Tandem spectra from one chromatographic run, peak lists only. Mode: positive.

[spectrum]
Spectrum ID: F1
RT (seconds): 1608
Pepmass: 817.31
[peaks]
261.2522=0.12
313.2915=0.30
317.2858=0.06
335.2717=0.13
451.2836=0.03
507.2490=0.02
539.3157=0.24
561.3091=0.20
573.4186=0.34
579.1868=0.02
591.3352=1.00
592.3775=0.07
615.3898=0.04
627.5225=0.02
727.4080=0.02
745.4339=0.10
763.3236=0.07
781.5305=0.12
799.4000=0.50
800.5092=0.02

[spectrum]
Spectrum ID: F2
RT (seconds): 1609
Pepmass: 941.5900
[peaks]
405.1390=0.02
497.3088=0.08
523.3669=0.03
659.3726=1.00
660.3477=0.28
683.3427=0.05
685.2929=0.38
686.3568=0.11
779.4556=0.09
780.5435=0.03
908.4923=0.07
909.5556=0.05
910.5318=0.02

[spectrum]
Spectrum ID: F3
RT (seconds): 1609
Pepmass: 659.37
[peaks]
347.0899=0.09
405.0931=0.17
497.2388=1.00
498.3334=0.20

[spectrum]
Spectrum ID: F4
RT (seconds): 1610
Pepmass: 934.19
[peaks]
311.1891=0.04
313.2519=1.00
335.2601=0.02
337.2355=0.40
339.2767=0.05
573.4996=0.03
575.4496=0.67
591.2541=0.05
592.1609=0.03
592.8066=0.21
593.4088=0.23
654.4112=0.02
719.4376=0.02
737.3947=0.13
754.3035=0.03
755.1231=0.05

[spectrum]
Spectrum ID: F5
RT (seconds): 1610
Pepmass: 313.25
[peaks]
88.9430=0.06
95.1003=0.46
96.9582=0.15
101.0123=0.03
102.9890=0.09
109.0830=0.57
111.0316=0.07
112.9045=0.02
123.1297=0.34
124.9952=0.03
137.0642=0.22
139.0540=0.04
151.1061=0.09
159.0404=0.03
165.0685=0.09
187.2010=0.03
215.1595=0.04
219.2455=0.05
221.1599=0.07
239.0821=0.32
257.2193=1.00

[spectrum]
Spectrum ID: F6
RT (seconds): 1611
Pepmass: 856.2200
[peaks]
261.2581=0.03
333.2979=0.05
335.2419=0.09
337.2988=0.07
503.4142=0.04
521.5073=0.06
539.4918=0.04
543.4313=0.02
559.3808=0.03
561.2134=0.22
577.2944=0.05
595.4658=0.33
613.4272=1.00
630.4268=0.02
703.3630=0.02
785.4367=0.02
803.3434=0.03
821.3649=0.15
839.3527=0.56

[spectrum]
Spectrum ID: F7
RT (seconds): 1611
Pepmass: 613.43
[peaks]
185.1806=0.03
241.1904=0.04
259.1670=0.03
333.3094=0.06
335.2194=0.05
337.2302=0.13
339.2889=0.06
351.3542=0.03
363.2719=0.03
367.4254=0.04
369.3199=0.03
373.3537=0.04
383.3634=0.03
395.3379=0.04
411.2940=0.03
419.2487=0.03
433.3264=0.04
451.4203=0.03
459.3157=0.03
461.3089=0.05
471.3978=0.03
475.3650=0.06
489.3411=0.04
501.4127=0.04
503.4487=0.16
505.4483=0.03
517.4500=0.04
521.4713=0.42
529.4363=0.05
539.4732=0.21
543.5692=0.06
555.4066=0.05
557.4532=0.06
559.4352=0.03
577.4662=0.12
595.5307=1.00

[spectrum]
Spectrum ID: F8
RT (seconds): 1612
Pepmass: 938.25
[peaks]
313.2269=0.89
314.2508=0.16
339.2059=0.79
340.2602=0.15
576.8513=0.02
577.4809=0.42
578.4908=0.16
593.6865=0.04
595.1439=1.00
596.3743=0.13
659.3769=0.11
683.4251=0.06
739.4130=0.04
740.5443=0.02
755.3277=0.03
756.1301=0.03
756.7630=0.09

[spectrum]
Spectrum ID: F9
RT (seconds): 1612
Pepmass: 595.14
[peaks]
239.0205=0.14
247.2291=0.06
257.2956=0.24
265.2524=0.09
283.1019=0.07
313.2768=0.66
321.3802=0.03
339.3165=0.84
576.8419=0.08
577.6021=1.00

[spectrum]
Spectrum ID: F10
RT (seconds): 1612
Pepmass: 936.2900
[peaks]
313.2476=1.00
314.2519=0.10
337.2516=0.26
338.2653=0.06
339.2626=0.48
575.4854=0.23
576.4279=0.10
577.4512=0.36
592.2458=0.02
593.2103=0.27
595.0128=0.57
737.4049=0.05
738.4865=0.03
739.4296=0.03
754.7422=0.06
755.6274=0.02
756.5486=0.04

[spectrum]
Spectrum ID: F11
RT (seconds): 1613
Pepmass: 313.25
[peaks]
93.0980=0.02
95.0724=0.29
96.0098=0.02
97.0536=0.12
99.0417=0.02
103.0810=0.06
107.0188=0.03
109.0368=0.24
111.0579=0.10
117.0535=0.05
123.0316=0.24
125.0670=0.04
130.9523=0.02
137.1051=0.13
139.1326=0.02
149.1815=0.02
151.0788=0.04
164.8205=0.05
173.1630=0.04
201.1153=0.02
221.2068=0.04
239.0275=0.23
240.1254=0.03
257.2762=1.00

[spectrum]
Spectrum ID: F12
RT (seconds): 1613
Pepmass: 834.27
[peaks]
243.2161=0.04
261.1600=0.11
313.2034=0.51
317.2227=0.06
335.2193=0.41
353.2162=0.04
451.2495=0.03
465.2264=0.07
469.1806=0.03
487.2560=0.03
525.1801=0.02
539.2393=0.49
561.2930=0.37
571.5241=0.02
573.4069=1.00
589.3935=0.08
590.7014=0.07
591.3441=0.68
608.1463=0.04
615.5190=0.02
681.4808=0.03
745.4240=0.08
763.2772=0.06
781.3474=0.16
799.3369=0.45
815.3575=0.06
816.7922=0.17
817.4161=0.76

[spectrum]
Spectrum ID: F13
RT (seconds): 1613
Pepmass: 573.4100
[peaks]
161.0663=0.03
173.0396=0.06
175.0662=0.07
185.1014=0.02
187.1451=0.05
201.1320=0.04
220.8857=0.02
233.0069=0.02
239.1363=0.11
241.2911=0.03
243.1120=0.42
257.1051=0.03
259.3059=0.02
261.1532=0.92
277.2485=0.02
291.3629=0.06
297.3423=0.05
299.1976=0.14
313.2469=0.36
317.1974=1.00
333.2817=0.17
481.4065=0.20
483.7033=0.03
499.4671=0.52
516.8027=0.06
517.4607=0.39
555.4384=0.05

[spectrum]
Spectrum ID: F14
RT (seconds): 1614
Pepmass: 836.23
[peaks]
243.1615=0.03
261.1588=0.08
313.2644=0.47
314.3438=0.10
317.2486=0.03
331.1999=0.02
335.2403=0.38
336.3237=0.09
353.3203=0.03
451.2827=0.03
465.1343=0.07
487.2560=0.03
539.2355=0.49
540.2210=0.12
541.3534=0.03
561.2506=0.32
562.2615=0.10
573.4529=0.81
574.4603=0.33
575.4553=0.06
591.3190=0.75
592.3824=0.26
593.4802=0.03
608.1824=0.04
745.3233=0.06
746.3609=0.03
763.3190=0.04
764.4153=0.03
781.3445=0.12
782.3894=0.05
799.3965=0.41
800.3771=0.16
801.3935=0.04
817.2807=1.00
818.2509=0.33
819.3494=0.08

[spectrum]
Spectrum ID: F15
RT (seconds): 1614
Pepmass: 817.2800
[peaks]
261.2291=0.10
313.3020=0.26
317.2367=0.07
335.2863=0.13
451.3690=0.03
465.2970=0.05
507.1386=0.03
525.2984=0.02
539.3489=0.31
561.2535=0.14
573.4554=0.29
591.3579=1.00
592.4547=0.04
615.5738=0.03
745.3594=0.05
763.5161=0.05
781.4739=0.08
799.4083=0.53

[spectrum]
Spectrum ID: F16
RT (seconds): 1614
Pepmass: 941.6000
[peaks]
497.3071=0.06
523.3193=0.02
659.3366=1.00
660.3544=0.29
661.3812=0.03
683.3434=0.15
684.5604=0.07
685.3762=0.28
686.3317=0.09
777.5391=0.03
779.5616=0.06
780.5953=0.03
908.5271=0.04
909.5112=0.03

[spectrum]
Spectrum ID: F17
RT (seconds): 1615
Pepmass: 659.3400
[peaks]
347.1338=0.08
405.0508=0.14
497.2764=1.00
498.2656=0.19

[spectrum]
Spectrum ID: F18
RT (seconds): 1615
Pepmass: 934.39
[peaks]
311.3455=0.02
313.2280=1.00
337.2316=0.51
339.2923=0.03
573.5003=0.03
575.3929=0.66
591.3904=0.07
593.0698=0.52
719.4811=0.02
737.2961=0.16
754.5776=0.05

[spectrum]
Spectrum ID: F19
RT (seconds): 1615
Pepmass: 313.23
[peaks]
88.9487=0.04
94.9528=0.38
96.9518=0.14
99.0063=0.03
103.0063=0.08
109.0360=0.39
111.0534=0.05
116.9874=0.02
120.8809=0.02
122.9922=0.25
125.1538=0.10
137.0381=0.16
139.0674=0.04
151.0780=0.07
159.0645=0.05
163.1303=0.02
165.1287=0.08
173.1343=0.04
187.1654=0.05
219.2701=0.02
221.2153=0.07
239.1288=0.36
257.2228=1.00

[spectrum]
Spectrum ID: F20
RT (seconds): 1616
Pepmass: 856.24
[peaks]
333.2909=0.05
335.2623=0.10
337.2772=0.08
503.4727=0.03
521.3994=0.05
539.4305=0.03
543.4774=0.02
559.3375=0.02
561.2337=0.23
577.2464=0.04
595.4273=0.29
611.4213=0.02
613.4447=1.00
630.3143=0.02
767.4483=0.03
785.3804=0.02
803.4119=0.03
821.3784=0.14
839.3803=0.59

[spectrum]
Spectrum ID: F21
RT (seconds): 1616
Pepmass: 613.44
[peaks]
241.1151=0.03
259.1714=0.06
261.1610=0.03
281.2354=0.03
289.2653=0.03
315.3623=0.04
333.1588=0.04
335.2465=0.09
337.2618=0.06
341.2610=0.04
351.2632=0.04
355.2510=0.03
365.3470=0.03
383.2759=0.03
385.2727=0.03
415.3966=0.04
433.3729=0.03
451.3537=0.03
457.3952=0.03
487.3355=0.03
489.4121=0.05
491.5292=0.04
501.5216=0.03
503.4840=0.15
515.3033=0.04
517.2916=0.03
521.4155=0.36
531.4067=0.03
539.5447=0.17
543.4229=0.03
557.5407=0.05
559.3516=0.05
567.4034=0.04
571.4678=0.03
577.4568=0.09
595.4272=1.00

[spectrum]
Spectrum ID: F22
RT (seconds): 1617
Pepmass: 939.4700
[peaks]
313.2573=0.43
314.2833=0.31
315.3650=0.04
339.2319=0.37
340.2262=0.29
341.3299=0.03
405.2286=0.02
497.3638=0.08
521.3612=0.04
577.6462=0.13
578.5369=0.26
579.5011=0.08
594.4083=0.03
595.1135=0.21
596.1589=0.59
597.3878=0.06
657.2886=0.04
659.3027=1.00
660.3417=0.29
681.4102=0.02
683.3389=0.46
684.3370=0.16
740.5023=0.04
755.8301=0.02
756.7664=0.05
757.6756=0.10
777.5390=0.10
778.5662=0.03
908.4872=0.07

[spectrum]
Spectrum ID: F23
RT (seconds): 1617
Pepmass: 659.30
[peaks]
347.1431=0.10
405.1727=0.18
406.2616=0.02
497.2897=1.00
498.2794=0.23

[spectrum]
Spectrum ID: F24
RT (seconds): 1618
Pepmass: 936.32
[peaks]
313.2605=1.00
314.2713=0.14
337.2435=0.39
338.2364=0.08
339.2354=0.12
575.4397=0.41
576.4532=0.16
577.5943=0.08
592.1479=0.04
593.2104=0.44
594.3962=0.11
595.3401=0.06
737.3414=0.10
738.4122=0.04
754.0034=0.03
754.8578=0.07
755.6996=0.03

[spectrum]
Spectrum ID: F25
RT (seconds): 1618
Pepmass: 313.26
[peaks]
91.0361=0.04
93.0906=0.03
94.9985=0.63
96.9787=0.14
98.0916=0.03
103.0226=0.03
109.0665=0.49
111.0223=0.05
116.9080=0.07
123.0149=0.34
125.0394=0.06
137.0051=0.22
145.0219=0.04
151.1014=0.10
152.0442=0.02
159.0805=0.09
165.1006=0.07
173.0470=0.07
177.9581=0.02
179.1492=0.08
187.2255=0.03
195.2025=0.03
219.0919=0.08
221.1499=0.14
239.0893=0.31
257.2295=1.00
258.1312=0.14

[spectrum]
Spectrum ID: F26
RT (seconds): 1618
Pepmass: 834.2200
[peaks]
243.1495=0.03
261.1683=0.11
313.2176=0.45
317.2675=0.06
335.3132=0.38
353.1939=0.04
433.2198=0.02
465.1797=0.05
469.1461=0.02
487.3245=0.02
539.2894=0.39
561.2673=0.34
571.4435=0.05
573.3927=1.00
589.4203=0.06
590.7889=0.13
591.4426=0.61
608.2025=0.03
615.4412=0.03
665.4348=0.02
681.6646=0.03
745.4429=0.05
763.3001=0.05
781.4265=0.13
799.3786=0.42
815.2947=0.05
817.3009=0.79

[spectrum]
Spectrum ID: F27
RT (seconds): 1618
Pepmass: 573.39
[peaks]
159.1396=0.07
160.9721=0.04
163.0009=0.02
173.0521=0.04
175.0695=0.06
187.2013=0.03
189.1885=0.03
201.1916=0.03
213.2561=0.03
239.0824=0.03
241.1144=0.03
243.1998=0.32
261.2603=1.00
271.2991=0.02
275.3044=0.02
277.2379=0.05
299.2096=0.18
313.3084=0.50
317.2149=0.88
333.2439=0.14
367.2567=0.02
463.5009=0.04
481.3623=0.17
499.4852=0.45
517.3965=0.27
555.4761=0.07

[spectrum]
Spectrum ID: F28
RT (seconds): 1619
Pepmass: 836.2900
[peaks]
243.2292=0.04
261.2533=0.09
313.2612=0.48
314.2913=0.09
317.3062=0.04
331.1863=0.03
335.2684=0.39
336.3729=0.08
353.2596=0.03
465.2297=0.07
487.2359=0.03
539.3008=0.44
540.3516=0.15
561.2432=0.32
562.2867=0.09
563.2774=0.02
573.4692=0.81
574.4559=0.33
575.4565=0.05
591.3064=0.72
592.3369=0.26
593.3389=0.02
608.3488=0.06
615.4966=0.03
745.3112=0.07
746.3644=0.04
763.4216=0.06
764.3702=0.03
781.4247=0.13
782.3963=0.06
799.4053=0.40
800.4002=0.19
801.4379=0.03
817.2715=1.00
818.2689=0.36
819.2537=0.07

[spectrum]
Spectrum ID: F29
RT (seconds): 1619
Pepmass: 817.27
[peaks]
261.1561=0.13
313.2872=0.22
317.3248=0.05
335.2661=0.14
353.2256=0.02
451.2510=0.02
465.1403=0.02
487.1901=0.02
539.3048=0.22
561.2250=0.21
573.5084=0.28
579.1912=0.03
591.3373=1.00
592.3453=0.03
615.4373=0.05
627.5224=0.02
681.5294=0.04
727.4445=0.02
745.3585=0.09
763.3312=0.09
781.4310=0.13
799.3397=0.49

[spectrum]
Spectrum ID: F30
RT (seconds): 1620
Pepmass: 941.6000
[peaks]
405.1115=0.02
497.3057=0.07
521.3588=0.02
659.3679=1.00
660.3840=0.29
661.3430=0.05
683.3378=0.25
684.3176=0.09
685.3563=0.20
686.3798=0.06
777.4821=0.05
778.4916=0.03
779.4770=0.04
780.5894=0.02
908.5146=0.02
909.5242=0.02

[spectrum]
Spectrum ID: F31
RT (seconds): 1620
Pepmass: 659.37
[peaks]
347.0983=0.09
403.1129=0.02
405.1149=0.17
406.1832=0.02
497.2861=1.00
498.2747=0.24

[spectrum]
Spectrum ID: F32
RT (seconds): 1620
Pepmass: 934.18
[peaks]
313.2538=1.00
335.2472=0.03
337.2126=0.46
339.2647=0.02
573.4153=0.07
575.3300=0.62
591.3431=0.17
592.4501=0.16
593.3557=0.33
719.2982=0.02
737.2615=0.14
754.2344=0.02
755.1403=0.06

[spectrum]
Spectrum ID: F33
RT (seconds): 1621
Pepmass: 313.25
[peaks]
89.0430=0.03
92.9822=0.04
95.0409=0.40
97.0713=0.17
98.8987=0.06
100.9555=0.04
102.9688=0.05
109.0558=0.40
111.0481=0.05
117.0679=0.05
122.9854=0.24
125.0807=0.07
127.1585=0.03
131.1503=0.02
137.1235=0.16
144.9533=0.03
148.8882=0.03
151.0708=0.12
159.0801=0.03
163.0245=0.03
165.1024=0.07
219.2330=0.03
221.2581=0.06
239.1320=0.20
257.2610=1.00

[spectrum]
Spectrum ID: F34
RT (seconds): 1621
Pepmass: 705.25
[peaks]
217.2012=0.07
218.9266=0.05
221.0614=0.12
235.0777=0.12
247.1031=0.25
255.1796=0.06
261.1592=0.06
265.0863=0.23
273.2243=0.04
279.0557=0.12
291.1622=1.00
299.2049=0.20
305.2684=0.07
309.1995=0.27
317.2949=0.11
323.0704=0.08
335.0969=0.48
343.3423=0.14
353.1517=0.16
361.1130=0.05
379.0763=0.09
387.2695=0.07
396.9924=0.11
441.0812=0.15
469.2130=0.09
485.2401=0.10
491.2153=0.07
513.2348=0.07
529.2217=0.12
535.2815=0.06
573.3422=0.16
579.2427=0.40
601.5217=0.06
617.2266=0.38
661.2779=0.47
687.1431=0.06

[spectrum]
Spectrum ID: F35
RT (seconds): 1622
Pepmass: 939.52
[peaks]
313.2529=0.17
314.2551=0.11
315.2466=0.02
339.1875=0.15
340.2389=0.10
341.3552=0.02
405.1342=0.03
497.2876=0.09
498.4135=0.02
521.2072=0.03
577.5356=0.04
578.5256=0.11
579.5093=0.03
595.8919=0.31
597.3251=0.03
657.3362=0.03
659.3159=1.00
660.3459=0.29
681.3354=0.05
683.2828=0.43
684.3716=0.14
756.8683=0.03
757.8079=0.03
777.4829=0.09
778.5412=0.03
908.4550=0.04

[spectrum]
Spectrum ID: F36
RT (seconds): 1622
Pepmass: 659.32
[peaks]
347.1358=0.10
363.1089=0.02
405.1198=0.18
406.1195=0.02
497.2927=1.00
498.2697=0.23

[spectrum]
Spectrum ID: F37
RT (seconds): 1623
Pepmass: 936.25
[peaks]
313.1943=1.00
314.2227=0.16
337.2141=0.50
338.2720=0.09
339.2319=0.03
575.4805=0.52
576.4737=0.20
591.7010=0.02
592.8920=0.36
593.6436=0.25
594.5366=0.06
659.2974=0.06
681.3272=0.02
737.4114=0.13
738.5367=0.05
753.8937=0.03
754.5920=0.04
755.2321=0.08

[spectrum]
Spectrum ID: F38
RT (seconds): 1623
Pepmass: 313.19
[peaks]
88.9969=0.02
93.0519=0.03
95.0533=0.30
96.0177=0.03
97.0384=0.10
103.0069=0.06
109.0738=0.34
109.9519=0.02
110.9164=0.06
116.9804=0.02
121.0606=0.02
123.0851=0.26
125.0513=0.05
135.1557=0.02
137.0759=0.09
139.0312=0.03
151.0453=0.09
163.1476=0.02
172.9929=0.02
179.0034=0.06
187.2387=0.06
201.1294=0.03
221.0532=0.06
239.1349=0.22
240.1642=0.04
257.1991=1.00
258.2066=0.13

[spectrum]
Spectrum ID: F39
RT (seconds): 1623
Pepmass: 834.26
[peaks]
243.1923=0.03
261.2213=0.10
313.2203=0.46
317.1865=0.07
335.2259=0.41
353.3022=0.03
451.1598=0.02
465.1423=0.08
469.3458=0.02
487.2111=0.03
525.2695=0.03
539.2101=0.45
555.3958=0.02
561.2308=0.35
571.4316=0.03
573.4200=1.00
589.4396=0.06
590.7337=0.06
591.3598=0.68
608.2821=0.04
615.4106=0.03
681.4757=0.03
745.3650=0.08
763.4811=0.04
781.4741=0.13
799.3461=0.43
815.3464=0.06
817.2513=0.82

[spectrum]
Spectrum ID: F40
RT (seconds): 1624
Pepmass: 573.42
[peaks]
159.0624=0.03
171.1609=0.03
173.2070=0.04
187.1254=0.09
197.0363=0.03
199.0172=0.06
201.1871=0.03
211.1931=0.02
213.1565=0.02
239.1926=0.05
241.2949=0.04
243.2306=0.36
261.2670=0.71
275.1714=0.05
277.1386=0.03
297.3726=0.03
299.2104=0.14
313.1888=0.51
317.2311=1.00
333.2662=0.23
463.4836=0.05
481.3638=0.13
499.3350=0.42
517.3896=0.37
555.4832=0.10

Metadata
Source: Picocystis sp.
Mass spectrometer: LTQ XL
Preparation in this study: Total lipid extracts of phytoplankton cultures analysed by LC-MS on an LTQ XL in positive ion mode.
Strain: SENEW1
Method: LTQ XL, positive mode
Extract: total lipid extract
Dataset: Eukaryotic marine phytoplankton cultures total lipid extracts positive mode
MassIVE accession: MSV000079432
